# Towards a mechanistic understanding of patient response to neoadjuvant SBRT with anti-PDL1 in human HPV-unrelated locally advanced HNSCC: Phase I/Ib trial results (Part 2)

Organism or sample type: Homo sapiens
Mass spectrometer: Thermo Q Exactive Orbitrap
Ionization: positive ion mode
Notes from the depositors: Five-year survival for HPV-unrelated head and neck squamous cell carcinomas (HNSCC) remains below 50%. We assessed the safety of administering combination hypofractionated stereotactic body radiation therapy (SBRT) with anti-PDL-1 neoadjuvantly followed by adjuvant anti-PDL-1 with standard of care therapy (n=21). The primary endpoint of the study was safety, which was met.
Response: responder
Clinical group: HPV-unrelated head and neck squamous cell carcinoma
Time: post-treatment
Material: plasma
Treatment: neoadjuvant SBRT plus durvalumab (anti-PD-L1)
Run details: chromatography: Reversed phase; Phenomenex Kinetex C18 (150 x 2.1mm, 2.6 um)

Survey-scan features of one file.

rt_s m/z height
53 112.519 6.7e4
53 114.055 6.1e4
53 220.994 5.8e4
53 601.045 5.1e4
53 322.077 5.0e4
53 489.883 4.5e4
53 126.055 3.7e4
53 133.101 3.3e4
53 331.007 3.3e5
53 672.830 5.4e4
53 295.974 4.9e4
53 528.377 4.2e4
53 761.830 3.8e4
53 69.070 3.4e4
54 291.975 3.6e5
54 863.721 2.6e5
54 262.997 2.0e5
54 432.364 9.5e4
54 294.959 8.3e4
54 201.955 8.0e4
54 307.991 6.6e4
54 144.998 6.2e4
54 235.003 5.6e4
54 196.993 5.6e4
54 717.876 5.5e4
54 256.030 5.2e4
54 286.983 5.1e4
54 245.980 5.1e4
54 148.039 3.9e4
54 521.901 3.5e4
54 261.009 3.4e4
54 153.127 3.1e4
54 332.004 3.7e5
54 238.988 9.6e4
54 293.973 6.7e4
54 328.014 6.4e4
54 220.051 4.5e4
54 159.013 4.2e4
54 249.951 4.0e4
54 860.721 6.9e4
54 166.506 4.7e4
54 166.018 4.1e4
54 176.983 3.5e4
55 112.520 7.8e4
55 333.001 1.4e5
55 281.008 7.8e4
55 895.690 5.2e4
55 142.086 4.3e4
55 332.977 1.5e5
55 669.702 8.3e4
55 351.012 4.7e4
56 168.013 3.9e5
56 291.951 3.4e5
56 172.977 3.2e5
56 196.008 1.5e5
56 240.987 1.0e5
56 310.003 6.6e4
56 314.982 3.6e4
56 172.152 3.5e4
56 187.940 2.6e4
56 172.992 4.7e4
56 264.964 3.8e4
56 190.987 3.6e4
57 276.986 4.8e4
57 128.118 4.0e4
57 214.003 9.8e4
57 283.919 3.8e4
57 195.048 3.2e4
57 281.922 1.2e5
57 181.993 8.1e4
57 98.060 5.6e4
57 489.883 4.8e4
57 109.022 4.8e4
57 317.939 4.2e4
57 201.024 4.1e4
57 85.078 3.9e4
57 224.988 2.5e4
58 153.998 4.2e5
58 152.003 5.8e4
58 153.002 4.3e4
58 299.933 3.8e4
58 101.096 3.1e4
58 219.966 1.4e5
58 78.999 4.4e4
58 171.138 2.8e4
59 160.097 2.6e4
59 238.091 1.2e5
59 100.039 6.7e4
59 130.982 6.1e4
59 194.049 3.8e4
59 156.966 2.7e4
59 155.974 5.6e4
59 87.055 5.3e4
59 143.107 3.3e4
59 69.070 2.8e4
59 168.982 2.8e4
60 196.045 3.1e5
60 100.513 1.7e5
60 100.014 1.1e5
60 115.954 3.8e4
60 116.966 3.0e4
60 118.050 2.8e4
60 205.097 2.6e4
60 269.088 6.4e4
60 85.028 2.7e4
60 619.975 3.4e4
61 79.018 4.9e4
61 101.011 4.1e4
61 88.503 7.3e4
61 162.967 4.6e5
61 141.959 4.1e5
61 116.972 2.0e5
61 224.039 1.7e5
61 86.060 1.7e5
61 133.975 1.4e5
61 99.531 1.3e5
61 152.939 1.2e5
61 237.954 1.2e5
61 236.957 9.9e4
61 162.149 8.0e4
61 322.949 7.8e4
61 122.547 6.2e4
61 127.123 5.8e4
61 155.994 5.4e4
61 158.118 5.2e4
61 140.962 5.0e4
61 142.984 4.8e4
61 158.972 4.3e4
61 661.840 4.2e4
61 159.084 3.7e4
61 138.980 3.6e4
61 128.019 3.5e4
61 190.050 3.4e4
61 228.232 3.4e4
61 238.952 3.2e4
61 750.694 2.9e4
62 104.107 3.3e5
62 151.035 1.3e5
62 118.967 1.0e5
62 143.118 9.8e4
62 145.134 9.1e4
62 324.216 5.2e4
62 658.739 4.9e4
62 174.953 4.8e4
62 127.972 4.8e4
62 142.987 4.4e4
62 144.102 4.2e4
62 114.066 4.1e4
62 158.977 3.8e4
62 129.066 3.7e4
62 129.055 3.6e4
62 181.122 2.5e4
62 82.537 1.1e5
62 727.708 2.9e4
64 112.967 7.1e4
64 112.076 2.5e4
64 126.972 4.0e5
64 120.024 2.1e5
64 349.007 1.3e5
64 140.991 9.6e4
64 145.954 7.1e4
64 194.117 6.0e4
64 141.102 5.2e4
64 99.014 5.1e4
64 183.989 4.8e4
64 101.011 4.5e4
64 121.966 4.3e4
64 162.058 4.1e4
64 124.039 3.3e4
64 114.971 3.0e4
64 147.076 3.0e4
64 172.152 2.7e4
64 139.112 2.7e4
64 214.988 2.6e4
64 112.520 1.1e5
64 181.026 9.4e4
64 134.928 6.8e4
64 141.989 6.7e4
64 138.480 3.7e4
64 70.492 3.4e4
64 188.070 3.2e4
64 139.963 2.3e4
65 381.985 7.3e4
65 182.962 6.2e4
65 97.991 4.4e4
65 154.936 4.2e4
65 85.028 3.1e4
65 224.128 2.6e4
65 146.980 1.4e5
65 98.961 1.2e5
65 140.951 7.7e4
65 193.965 5.3e4
65 229.154 4.0e4
65 152.071 3.4e4
65 168.123 3.2e4
65 706.671 3.2e4
66 158.003 4.6e5
66 144.982 4.3e5
66 174.957 3.6e5
66 200.972 3.0e5
